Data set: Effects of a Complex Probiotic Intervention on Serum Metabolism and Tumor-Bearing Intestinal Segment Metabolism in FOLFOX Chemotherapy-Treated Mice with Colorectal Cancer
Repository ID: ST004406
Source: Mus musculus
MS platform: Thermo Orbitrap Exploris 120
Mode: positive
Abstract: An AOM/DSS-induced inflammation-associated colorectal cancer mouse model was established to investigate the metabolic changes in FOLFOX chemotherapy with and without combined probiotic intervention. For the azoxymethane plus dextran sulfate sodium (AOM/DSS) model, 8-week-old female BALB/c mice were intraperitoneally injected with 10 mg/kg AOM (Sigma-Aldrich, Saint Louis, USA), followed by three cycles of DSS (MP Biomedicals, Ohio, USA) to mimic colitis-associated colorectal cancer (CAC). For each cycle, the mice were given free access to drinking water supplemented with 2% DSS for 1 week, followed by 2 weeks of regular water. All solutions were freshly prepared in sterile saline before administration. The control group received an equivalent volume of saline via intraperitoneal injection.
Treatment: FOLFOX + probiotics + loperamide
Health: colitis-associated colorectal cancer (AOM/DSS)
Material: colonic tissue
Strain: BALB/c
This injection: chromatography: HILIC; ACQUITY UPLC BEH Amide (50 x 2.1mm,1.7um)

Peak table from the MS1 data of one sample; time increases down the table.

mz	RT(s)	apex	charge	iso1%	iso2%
170.042	225	8.5e5	-	-	-
317.083	225	7.2e5	-	-	-
635.326	225	6.5e5	-	-	-
400.255	225	4.9e5	-	-	-
302.208	225	4.6e5	-	-	-
131.034	225	4.5e5	-	-	-
135.060	225	4.4e5	-	-	-
186.016	225	4.2e5	-	-	-
339.065	225	3.9e5	-	-	-
243.655	225	3.8e5	-	-	-
339.076	225	3.6e5	-	-	-
232.165	225	3.6e5	-	-	-
85.028	225	3.4e5	-	-	-
345.078	225	3.0e5	-	-	-
402.218	225	2.7e5	-	-	-
578.305	226	3.0e6	1	25	-
361.059	226	2.9e6	1	11	-
290.160	226	1.6e6	-	-	-
367.073	226	1.5e6	-	-	-
375.260	226	1.5e6	1	19	-
383.041	226	1.5e6	-	-	-
290.135	226	1.5e6	-	-	-
207.998	226	8.4e5	-	-	-
389.055	226	6.7e5	-	-	-
365.105	226	5.8e5	-	-	-
345.213	226	5.2e5	-	-	-
377.034	226	5.2e5	-	-	-
312.116	226	5.1e5	-	-	-
381.079	226	4.3e5	-	-	-
558.091	226	4.1e5	-	-	-
480.257	226	3.8e5	-	-	-
399.016	226	3.8e5	-	-	-
173.103	226	3.4e5	-	-	-
289.187	226	2.7e5	-	-	-
311.983	226	2.5e5	-	-	-
214.012	226	2.3e5	-	-	-
213.098	226	1.3e6	-	-	-
446.272	226	1.2e6	1	22	-
270.119	226	5.3e5	-	-	-
444.282	226	4.6e5	-	-	-
227.114	226	4.3e5	-	-	-
371.240	226	3.8e5	-	-	-
242.115	226	3.7e5	-	-	-
95.060	226	3.5e5	-	-	-
158.092	226	2.8e5	-	-	-
402.246	226	2.4e5	-	-	-
346.060	226	2.3e5	-	-	-
344.156	226	2.3e5	-	-	-
345.225	226	2.2e5	-	-	-
170.092	227	3.1e6	-	-	-
284.160	227	1.8e6	1	15	-
246.181	227	1.8e6	1	13	-
347.044	227	1.5e6	-	-	-
110.071	227	1.1e6	-	-	-
221.642	227	1.0e6	2	18	-
369.026	227	9.1e5	-	-	-
181.085	227	6.2e5	-	-	-
353.058	227	4.0e5	-	-	-
363.018	227	3.6e5	-	-	-
385.000	227	3.4e5	-	-	-
407.732	227	2.8e5	-	-	-
220.072	227	2.6e5	-	-	-
157.061	227	2.6e5	-	-	-
186.124	227	2.5e5	-	-	-
333.028	228	1.8e6	1	11	-
157.080	228	1.2e6	-	-	-
193.983	228	8.7e5	-	-	-
203.139	228	7.8e5	-	-	-
426.185	228	6.6e5	-	-	-
201.087	228	6.5e5	-	-	-
328.161	228	5.2e5	-	-	-
349.002	228	5.0e5	-	-	-
326.107	228	4.8e5	-	-	-
303.177	228	4.0e5	-	-	-
304.125	228	3.1e5	-	-	-
161.103	228	3.0e5	-	-	-
342.081	228	2.8e5	-	-	-
303.141	228	2.5e5	-	-	-
246.145	228	2.4e5	-	-	-
303.067	228	2.4e5	-	-	-
106.086	228	2.4e5	-	-	-
88.039	228	1.4e6	-	-	-
346.172	228	1.2e6	-	-	-
332.146	228	7.3e5	-	-	-
116.034	228	6.5e5	-	-	-
524.047	228	4.0e5	-	-	-
546.029	228	3.7e5	-	-	-
74.024	228	2.9e5	-	-	-
412.194	228	2.7e5	-	-	-
323.002	228	2.7e5	-	-	-
288.130	228	2.5e5	-	-	-
376.993	229	3.0e6	-	-	-
116.070	229	2.2e6	1	8	-
378.990	229	1.7e6	-	-	-
252.073	229	1.3e6	-	-	-
128.071	229	1.2e6	-	-	-
380.989	229	1.1e6	-	-	-
176.066	229	7.2e5	-	-	-
602.308	229	7.0e5	1	29	-
532.014	229	5.9e5	-	-	-
392.967	229	5.9e5	-	-	-
249.108	229	4.9e5	-	-	-
398.976	229	4.6e5	-	-	-
510.031	229	4.5e5	-	-	-
369.213	229	3.8e5	-	-	-
343.161	229	3.8e5	-	-	-
553.995	229	3.7e5	-	-	-
247.093	229	3.4e5	-	-	-
245.124	229	2.5e5	-	-	-
269.075	229	2.3e5	-	-	-
333.213	229	2.2e5	-	-	-
371.192	229	2.2e5	-	-	-
314.171	230	2.0e6	1	18	-
357.213	230	5.9e5	-	-	-
334.186	230	4.3e5	-	-	-
231.098	230	3.9e5	-	-	-
311.034	230	3.1e5	-	-	-
160.072	230	2.7e5	-	-	-
344.984	230	2.5e5	-	-	-
432.221	230	2.4e5	-	-	-
162.076	230	2.2e6	-	-	-
473.247	230	6.7e5	-	-	-
387.140	230	5.3e5	-	-	-
579.287	230	5.2e5	-	-	-
417.271	230	4.8e5	-	-	-
403.194	230	4.7e5	-	-	-
370.984	230	4.1e5	-	-	-
302.135	230	3.7e5	-	-	-
324.097	230	3.1e5	-	-	-
257.125	230	2.7e5	-	-	-
144.065	230	2.4e5	-	-	-
231.134	230	2.2e5	-	-	-
374.239	230	2.2e5	-	-	-
331.209	231	2.3e6	1	12	-
258.145	231	2.1e6	-	-	-
276.166	231	1.9e6	1	10	-
430.205	231	1.5e6	1	17	-
220.118	231	1.3e6	-	-	-
199.990	231	8.0e5	-	-	-
303.130	231	4.7e5	-	-	-
487.263	231	3.6e5	-	-	-
156.102	231	3.5e5	-	-	-
297.968	231	3.0e5	-	-	-
441.155	231	2.4e5	-	-	-
219.097	232	1.1e6	-	-	-
264.061	232	8.9e5	-	-	-
402.209	232	8.6e5	-	-	-
215.964	232	3.5e5	-	-	-
389.215	232	3.0e5	-	-	-
458.236	232	2.4e5	-	-	-
250.645	232	2.2e5	-	-	-
270.145	232	1.6e6	1	11	-
401.214	232	1.5e6	-	-	-
589.356	232	1.3e6	1	32	13
308.091	232	1.1e6	1	11	20
266.123	232	1.1e6	-	-	-
129.102	232	5.7e5	-	-	-
288.105	232	4.9e5	-	-	-
235.129	232	4.6e5	-	-	-
172.072	232	4.4e5	-	-	-
330.073	232	3.8e5	-	-	-
347.192	232	3.4e5	-	-	-
312.695	232	2.2e5	-	-	-
348.070	233	2.9e6	1	10	-
446.236	233	9.9e5	1	20	-
91.050	233	9.4e5	-	-	-
272.172	233	9.1e5	-	-	-
306.155	233	6.4e5	-	-	-
370.052	233	4.1e5	-	-	-
413.203	233	4.0e5	1	32	-
107.967	233	3.9e5	-	-	-
392.034	233	3.4e5	-	-	-
140.118	233	2.7e5	-	-	-
191.066	233	2.6e5	-	-	-
192.098	233	2.2e5	-	-	-
436.243	234	1.1e6	2	40	-
375.187	234	6.1e5	-	-	-
256.094	234	4.8e5	1	22	-
235.092	234	4.0e5	-	-	-
347.204	234	4.0e5	-	-	-
316.150	234	2.9e5	-	-	-
276.119	235	1.3e6	-	-	-
165.051	235	1.1e6	-	-	-
243.109	235	8.0e5	-	-	-
389.178	235	7.5e5	-	-	-
272.975	235	3.8e5	-	-	-
298.101	235	3.7e5	-	-	-
282.035	235	3.6e5	-	-	-
598.306	235	3.2e5	2	61	-
388.231	235	3.1e5	-	-	-
218.077	235	2.5e5	-	-	-
474.268	235	2.3e5	-	-	-
241.129	236	2.3e6	1	8	-
342.166	236	7.4e5	-	-	-
545.287	236	7.4e5	1	30	-
203.150	236	6.8e5	-	-	-
334.172	236	6.6e5	-	-	-
272.124	236	6.1e5	-	-	-
262.103	236	5.7e5	-	-	-
191.139	236	5.7e5	-	-	-
140.002	236	5.1e5	-	-	-
284.085	236	4.6e5	-	-	-
530.305	236	4.3e5	-	-	-
343.234	236	3.7e5	-	-	-
221.077	236	3.3e5	-	-	-
377.203	236	2.8e5	-	-	-
128.953	236	2.6e5	-	-	-
540.793	236	2.4e5	2	49	-
457.216	236	2.2e5	-	-	-
120.081	236	2.2e5	-	-	-
124.024	236	2.2e5	-	-	-
72.081	237	2.0e6	-	-	-
343.209	237	1.3e6	1	15	-
89.107	237	1.2e6	-	-	-
331.111	237	7.9e5	-	-	-
249.119	237	7.2e5	-	-	-
345.084	237	5.7e5	-	-	-
309.129	237	5.5e5	-	-	-
391.194	237	5.5e5	-	-	-
347.085	237	4.9e5	-	-	-
355.092	237	4.7e5	-	-	-
302.985	237	3.0e5	-	-	-
163.050	237	2.5e5	-	-	-
144.927	237	2.3e5	-	-	-
562.155	237	2.3e5	-	-	-
262.177	237	1.7e6	-	-	-
430.704	237	1.5e6	2	35	-
300.155	237	1.3e6	1	13	-
306.076	237	8.8e5	1	10	-
286.140	237	8.3e5	-	-	-
122.081	237	7.4e5	-	-	-
271.104	237	6.7e5	-	-	-
157.083	237	6.6e5	-	-	-
303.178	237	6.2e5	-	-	-
427.205	237	5.6e5	-	-	-
373.220	237	5.3e5	-	-	-
447.220	237	5.1e5	1	18	-
177.033	237	4.2e5	-	-	-
349.100	237	3.9e5	-	-	-
133.097	237	3.4e5	-	-	-
402.210	237	3.4e5	-	-	-
210.133	237	3.4e5	-	-	-
143.081	237	2.9e5	-	-	-
411.745	237	2.9e5	2	63	-
411.224	237	2.6e5	-	-	-
418.241	237	2.6e5	-	-	-
88.076	237	2.5e5	-	-	-
165.066	237	2.3e5	-	-	-
428.262	237	2.2e5	-	-	-
205.082	238	3.1e6	1	8	-
229.118	238	1.4e6	-	-	-
367.198	238	1.4e6	1	20	-
177.123	238	1.3e6	1	9	-
302.135	238	9.1e5	-	-	-
303.130	238	7.8e5	-	-	-
274.103	238	7.4e5	-	-	-
341.182	238	5.3e5	-	-	-
350.184	238	4.5e5	2	29	-
306.129	238	3.7e5	-	-	-
227.064	238	3.3e5	-	-	-
266.160	238	3.2e5	-	-	-
270.070	238	2.6e5	-	-	-
288.130	238	2.4e5	-	-	-
327.167	238	2.3e5	-	-	-
130.159	238	2.3e5	-	-	-
248.088	239	3.9e5	-	-	-
244.093	239	2.7e5	-	-	-
248.022	240	2.7e6	-	-	-
363.016	240	1.7e6	-	-	-
593.004	240	1.6e6	-	-	-
707.998	240	1.3e6	-	-	-
478.010	240	1.3e6	-	-	-
230.995	240	8.8e5	-	-	-
595.000	240	3.4e5	-	-	-
250.018	240	2.5e5	-	-	-
597.959	240	2.5e5	-	-	-
482.965	240	2.3e5	-	-	-
252.977	241	4.7e5	-	-	-
367.971	241	2.7e5	-	-	-
235.950	241	2.2e5	-	-	-
144.982	242	1.2e6	1	5	52
565.139	242	9.4e5	1	24	-
158.912	242	6.6e5	-	-	-
204.087	242	4.5e5	-	-	-
412.114	242	4.0e5	-	-	-
191.066	242	2.6e5	-	-	-
202.997	242	2.5e5	-	-	-
381.116	242	2.4e5	-	-	-
293.098	243	2.7e6	1	11	-
276.119	243	1.9e6	1	11	-
262.103	243	1.8e6	1	9	-
235.093	243	1.7e6	1	8	-
142.939	243	1.3e6	-	-	-
262.888	243	8.6e5	-	-	-
278.862	243	7.1e5	-	-	-
226.084	243	6.4e5	-	-	-
229.118	243	6.0e5	-	-	-
255.098	243	3.6e5	-	-	-
332.157	243	3.0e5	-	-	-
341.182	243	2.6e5	-	-	-
398.812	243	2.6e5	-	-	-
294.836	243	2.5e5	-	-	-
130.050	244	2.8e6	1	5	-
116.071	244	2.5e6	1	6	-
174.087	244	2.4e6	1	7	-
308.091	244	1.8e6	1	11	5
133.061	244	1.5e6	-	-	-
363.188	244	1.3e6	-	-	-
154.074	244	1.3e6	-	-	-
430.193	244	1.2e6	-	-	-
488.236	244	6.8e5	-	-	-
404.168	244	6.6e5	-	-	-
397.209	244	6.4e5	-	-	-
84.044	244	5.8e5	-	-	-
91.050	244	5.7e5	-	-	-
418.205	244	4.7e5	-	-	-
261.119	244	4.6e5	-	-	-
414.246	244	4.4e5	1	19	-
164.920	244	4.3e5	-	-	-
70.065	244	3.8e5	-	-	-
433.205	244	3.8e5	-	-	-
278.160	244	3.3e5	2	40	-
180.894	244	2.5e5	-	-	-
391.194	244	2.2e5	-	-	-
348.071	244	2.9e6	1	10	-
335.074	244	2.0e6	-	-	-
292.114	244	1.2e6	-	-	-
120.065	244	1.1e6	-	-	-
276.192	244	8.4e5	1	13	-
357.056	244	8.3e5	-	-	-
300.203	244	7.4e5	1	14	-
411.746	244	6.2e5	2	40	-
203.103	244	4.8e5	-	-	-
351.159	244	3.8e5	-	-	-
388.231	244	3.4e5	-	-	-
176.103	244	3.3e5	-	-	-
221.113	244	3.3e5	-	-	-
102.055	244	3.1e5	-	-	-
397.166	244	2.8e5	-	-	-
157.083	244	2.8e5	-	-	-
327.167	244	2.6e5	-	-	-
359.157	245	5.6e5	-	-	-
359.204	245	4.3e5	-	-	-
490.948	245	3.3e5	-	-	-
390.198	245	2.9e5	-	-	-
329.157	245	2.8e5	-	-	-
387.200	245	2.5e5	-	-	-
163.050	245	2.5e5	-	-	-
324.059	246	1.3e6	1	11	-
246.156	246	1.1e6	1	8	-
285.120	246	6.8e5	1	13	-
346.041	246	6.1e5	-	-	-
214.969	246	4.4e5	-	-	-
247.129	246	3.6e5	-	-	-
333.141	246	3.5e5	-	-	-
416.251	246	3.4e5	-	-	-
126.103	246	3.1e5	-	-	-
398.203	246	3.1e5	-	-	-
241.031	246	3.0e5	-	-	-
271.104	246	3.0e5	-	-	-
418.242	246	2.8e5	-	-	-
336.140	246	2.7e5	-	-	-
375.187	246	2.6e5	-	-	-
230.943	246	2.4e5	-	-	-
405.198	246	1.9e6	-	-	-
250.645	246	1.4e6	2	24	-
319.114	246	1.1e6	-	-	-
341.096	246	1.1e6	-	-	-
357.070	246	5.8e5	-	-	-
615.156	246	5.5e5	-	-	-
140.002	246	4.6e5	-	-	-
112.087	246	4.4e5	-	-	-
112.050	246	3.6e5	-	-	-
361.184	246	3.6e5	-	-	-
181.028	246	3.6e5	-	-	-
633.332	246	2.7e5	-	-	-
492.242	246	2.3e5	-	-	-
265.112	246	2.2e5	-	-	-
180.088	247	2.8e6	-	-	-
170.092	247	1.8e6	1	8	-
246.109	247	1.4e6	-	-	-
416.226	247	3.3e5	-	-	-
213.098	247	3.2e5	-	-	-
212.043	248	3.1e6	-	-	-
568.140	248	2.9e6	1	23	8
550.128	248	6.6e5	1	23	-
233.113	248	6.1e5	-	-	-
626.308	248	6.1e5	2	68	-
104.071	248	5.9e5	-	-	-
590.121	248	5.6e5	1	28	-
248.161	248	5.2e5	-	-	-
289.187	248	3.8e5	-	-	-
428.262	248	3.7e5	-	-	-
216.014	248	3.1e5	-	-	-
347.168	248	2.4e5	-	-	-
563.230	248	3.0e6	1	22	-
546.204	248	2.4e6	1	24	-
584.160	248	2.3e6	1	25	10
188.176	248	1.4e6	1	10	-
293.098	248	1.1e6	-	-	-
